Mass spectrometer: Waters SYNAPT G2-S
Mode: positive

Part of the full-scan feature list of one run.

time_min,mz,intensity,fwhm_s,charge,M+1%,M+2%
5.90,936.067,1.4e4,7,-,-,-
5.90,1039.015,1.3e4,6,-,-,-
5.90,1038.906,1.2e4,8,3,229,-
5.90,1099.664,1.0e4,6,-,-,-
5.90,1045.853,9.0e3,5,2,74,-
5.90,984.118,8.2e3,10,-,-,-
5.90,984.335,8.1e3,5,-,-,-
5.92,1101.548,1.1e5,13,-,-,-
5.92,1101.490,1.0e5,13,1,8,-
5.92,1170.207,8.6e4,9,-,-,-
5.92,1170.270,8.5e4,9,1,8,-
5.92,985.597,8.0e4,8,-,-,-
5.92,985.754,6.4e4,9,-,-,-
5.92,936.415,6.1e4,8,-,-,-
5.92,1040.073,6.0e4,9,3,157,-
5.92,985.384,5.4e4,9,-,-,-
5.92,936.467,4.4e4,9,-,-,-
5.92,1101.136,4.2e4,8,-,-,-
5.92,984.753,3.9e4,9,-,-,-
5.92,1039.961,3.2e4,7,-,-,-
5.92,1100.311,3.1e4,9,-,-,-
5.92,1169.832,3.0e4,9,-,-,-
5.92,936.567,2.9e4,10,-,-,-
5.92,985.070,2.7e4,9,-,-,-
5.92,1169.018,2.5e4,10,-,-,-
5.92,1100.253,2.4e4,9,-,-,-
5.92,984.596,2.4e4,9,-,-,-
5.92,891.826,1.9e4,7,-,-,-
5.92,935.465,1.9e4,8,-,-,-
5.92,985.227,1.9e4,8,-,-,-
5.92,891.922,1.7e4,7,-,-,-
5.92,935.764,1.6e4,13,1,78,-
5.92,984.542,1.6e4,9,-,-,-
5.92,935.416,1.2e4,9,-,-,-
5.92,892.064,1.1e4,8,-,-,-
5.92,891.157,1.0e4,8,1,71,-
5.92,1038.853,9.9e3,9,3,196,-
5.92,984.386,9.4e3,6,-,-,-
5.92,936.016,9.3e3,7,-,-,-
5.92,1168.330,8.4e3,8,-,-,-
5.95,1040.518,7.9e4,13,-,-,-
5.95,1040.574,6.3e4,10,1,46,-
5.95,1100.605,6.1e4,8,3,162,-
5.95,1100.664,5.8e4,13,-,-,-
5.95,1101.842,5.5e4,9,1,73,-
5.95,1039.405,5.4e4,9,-,-,-
5.95,1039.351,4.5e4,9,3,185,-
5.95,936.517,4.2e4,7,-,-,-
5.95,1100.839,4.0e4,12,-,-,-
5.95,1169.081,3.2e4,10,-,-,-
5.95,985.015,3.1e4,8,-,-,-
5.95,985.121,1.8e4,8,1,83,-
5.95,935.364,1.1e4,7,-,-,-
5.95,936.817,1.1e4,7,-,-,-
5.95,1100.123,9.8e3,7,-,-,-
5.95,1099.368,8.6e3,9,-,-,-
5.95,1107.550,8.6e3,8,-,-,-
5.95,1109.255,8.6e3,8,-,-,-
5.95,1171.518,8.5e3,8,-,-,-
5.95,891.300,7.6e3,7,3,135,-
5.95,1103.017,7.6e3,9,-,-,-
5.96,984.701,4.7e4,9,-,-,-
5.96,1101.959,3.6e4,13,1,16,-
5.96,1169.642,3.0e4,12,-,-,-
5.98,1170.330,2.6e5,4,-,-,-
5.98,1040.351,2.2e5,9,-,-,-
5.98,1101.430,2.0e5,9,-,-,-
5.98,1101.607,2.0e5,8,1,3,-
5.98,1040.294,1.9e5,9,-,-,-
5.98,1101.664,1.8e5,7,-,-,-
5.98,1170.145,1.8e5,9,-,-,-
5.98,1101.724,1.6e5,7,-,-,-
5.98,1170.775,1.5e5,4,-,-,-
5.98,1101.254,1.4e5,9,1,6,-
5.98,1169.578,1.4e5,4,1,114,13
5.98,1100.373,1.3e5,4,-,-,-
5.98,1100.724,1.3e5,7,-,-,-
5.98,1100.487,1.3e5,8,-,-,-
5.98,985.703,1.3e5,9,-,-,-
5.98,1169.330,1.3e5,7,-,-,-
5.98,1040.686,1.2e5,6,-,-,-
5.98,1040.630,1.2e5,7,-,-,-
5.98,1100.782,1.2e5,7,1,56,17
5.98,1100.547,1.2e5,8,-,-,-
5.98,985.806,1.2e5,8,-,-,-
5.98,1040.740,1.2e5,4,-,-,-
5.98,1169.455,1.1e5,7,2,122,-
5.98,1169.138,1.1e5,6,-,-,-
5.98,1039.294,1.1e5,7,-,-,-
5.98,985.964,1.0e5,4,-,-,-
5.98,1169.392,1.0e5,7,2,86,-
5.98,1169.267,9.8e4,7,2,90,-
5.98,1170.707,9.5e4,6,1,47,-
5.98,1166.080,9.2e4,4,-,-,-
5.98,984.805,9.0e4,8,-,-,-
5.98,1101.898,8.1e4,6,1,8,-
5.98,1039.515,8.1e4,8,2,85,-
5.98,1169.205,7.8e4,8,-,-,-
5.98,1169.516,7.8e4,7,-,-,-
5.98,984.645,7.3e4,7,3,161,-
